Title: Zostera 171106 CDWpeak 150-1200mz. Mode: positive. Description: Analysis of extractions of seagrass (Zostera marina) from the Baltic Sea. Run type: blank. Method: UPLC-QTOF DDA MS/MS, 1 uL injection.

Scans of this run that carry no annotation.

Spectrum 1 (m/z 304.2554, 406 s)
# strong, over 10%
184.882, 184.893, 212.231, 212.240, 217.862, 221.885, 225.184, 225.916, 268.267, 287.238

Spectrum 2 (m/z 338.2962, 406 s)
# strong, over 10%
301.075, 301.087, 303.303, 321.318
# weak, up to 10%
155.145, 163.144, 240.229, 296.297, 304.316, 307.192

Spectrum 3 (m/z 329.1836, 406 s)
# strong, over 10%
246.853, 246.862, 247.867, 269.081, 290.860, 291.196, 292.205, 310.306, 310.320, 329.188

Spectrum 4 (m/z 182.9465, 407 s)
# strong, over 10%
151.071, 153.015, 155.045, 159.104, 159.122, 165.052, 165.163, 166.980

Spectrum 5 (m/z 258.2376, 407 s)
# strong, over 10%
194.013, 211.094, 211.944, 217.114, 219.149, 219.160, 219.193, 219.959, 240.265, 240.275

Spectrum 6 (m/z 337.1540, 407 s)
# strong, over 10%
153.132, 189.138, 261.270, 282.288, 296.300, 303.302, 303.318, 304.310, 321.319, 322.322

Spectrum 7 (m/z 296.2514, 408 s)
# strong, over 10%
296.295

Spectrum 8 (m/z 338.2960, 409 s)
# strong, over 10%
301.078, 303.307, 321.313, 321.327
# weak, up to 10%
163.151, 178.174, 256.077, 296.296, 301.148, 304.303

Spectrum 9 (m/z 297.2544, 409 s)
# strong, over 10%
256.267, 279.233

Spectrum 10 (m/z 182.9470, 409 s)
# strong, over 10%
151.076, 153.997, 159.117, 160.109, 165.163, 167.004

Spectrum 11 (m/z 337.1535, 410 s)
# strong, over 10%
212.203, 221.226, 226.224, 247.240, 295.233, 303.301, 303.314, 321.210, 321.318, 322.324

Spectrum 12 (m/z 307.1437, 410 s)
# strong, over 10%
184.886, 225.913, 280.302, 291.201

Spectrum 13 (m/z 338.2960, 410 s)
# strong, over 10%
301.077, 303.304, 304.310, 321.317, 322.320
# weak, up to 10%
184.172, 233.222, 301.129, 301.147, 307.191

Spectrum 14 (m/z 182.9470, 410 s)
# strong, over 10%
155.084, 165.098, 167.140, 168.123, 178.990

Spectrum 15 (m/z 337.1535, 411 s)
# strong, over 10%
150.137, 156.146, 268.271, 296.303, 298.166, 303.306, 304.307, 321.308, 321.319, 322.318

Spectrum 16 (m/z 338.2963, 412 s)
# strong, over 10%
301.076, 303.307, 321.315
# weak, up to 10%
191.180, 282.279, 296.293, 301.136, 304.309, 307.196, 322.320

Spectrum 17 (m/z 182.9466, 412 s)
# strong, over 10%
151.077, 154.119, 155.089, 164.145, 165.050, 165.057, 180.935

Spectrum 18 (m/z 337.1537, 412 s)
# strong, over 10%
170.156, 221.228, 254.256, 257.089, 268.268, 303.302, 303.315, 304.317, 321.319, 322.311

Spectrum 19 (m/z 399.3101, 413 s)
# strong, over 10%
283.264, 296.295, 297.301
# weak, up to 10%
281.252, 284.264, 284.275

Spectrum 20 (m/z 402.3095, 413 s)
# strong, over 10%
283.264, 284.268

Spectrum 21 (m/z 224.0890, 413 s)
# strong, over 10%
165.059, 182.954, 182.964, 182.989, 183.958, 183.966, 184.027, 184.987, 205.160
# weak, up to 10%
186.984

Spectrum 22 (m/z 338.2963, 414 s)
# strong, over 10%
301.076, 303.306, 321.316
# weak, up to 10%
155.141, 163.147, 186.220, 191.185, 226.221, 311.195, 322.312

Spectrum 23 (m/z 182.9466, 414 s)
# strong, over 10%
151.064, 158.060, 165.052, 167.009

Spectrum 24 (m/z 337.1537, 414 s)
# strong, over 10%
170.936, 177.163, 191.183, 213.220, 219.214, 303.303, 304.313, 321.318, 322.320
# weak, up to 10%
282.278

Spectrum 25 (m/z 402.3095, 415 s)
# strong, over 10%
283.264, 284.267

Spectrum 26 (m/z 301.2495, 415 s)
# strong, over 10%
212.231, 218.936, 232.003, 240.275, 241.058, 254.287, 261.045, 263.121, 264.136, 282.279

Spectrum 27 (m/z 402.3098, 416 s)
# strong, over 10%
283.264, 284.268

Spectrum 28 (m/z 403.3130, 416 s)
# strong, over 10%
283.264, 284.267

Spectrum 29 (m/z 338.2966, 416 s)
# strong, over 10%
301.076, 303.307, 321.317
# weak, up to 10%
163.150, 169.028, 205.197, 221.228, 296.295, 307.193, 322.318

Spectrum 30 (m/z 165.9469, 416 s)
# strong, over 10%
149.988
